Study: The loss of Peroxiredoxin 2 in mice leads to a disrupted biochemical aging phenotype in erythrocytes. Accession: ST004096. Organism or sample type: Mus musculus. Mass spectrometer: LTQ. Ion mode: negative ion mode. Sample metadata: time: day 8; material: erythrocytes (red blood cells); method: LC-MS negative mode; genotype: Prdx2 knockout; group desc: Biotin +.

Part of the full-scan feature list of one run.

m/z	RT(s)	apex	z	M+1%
281.3	331	1.6e6	1	20
326.9	331	5.9e4	1	16
347.4	331	3.0e4	-	-
175.1	331	3.0e4	-	-
606.7	331	2.2e4	-	-
562.2	331	2.0e4	-	-
351.3	331	2.0e5	1	28
198.1	331	4.0e4	-	-
396.9	331	1.9e4	-	-
269.3	332	3.8e5	1	20
331.3	332	2.8e5	1	24
359.3	332	3.3e4	1	30
246.2	332	4.6e4	-	-
348.3	332	1.9e4	1	29
129.2	332	1.7e4	-	-
327.2	332	1.6e4	-	-
302.5	332	4.4e5	1	19
345.3	332	2.9e5	1	29
859.7	332	4.5e4	-	-
834.8	332	1.8e4	-	-
847.2	333	2.4e4	-	-
328.6	333	2.2e4	-	-
248.2	333	1.0e5	1	22
106.0	333	2.8e4	-	-
259.1	333	2.5e4	-	-
307.3	334	2.1e4	1	31
845.5	334	1.6e4	-	-
559.5	334	5.4e4	1	48
172.3	334	3.7e4	-	-
295.3	334	2.5e4	-	-
208.2	334	1.7e4	-	-
205.2	334	5.7e5	1	15
500.3	334	6.9e4	1	32
106.9	334	6.7e4	-	-
339.3	334	3.6e4	1	32
445.4	335	1.5e5	-	-
806.4	335	1.0e5	-	-
314.5	335	3.3e4	-	-
372.4	335	2.0e4	-	-
517.5	335	4.4e4	-	-
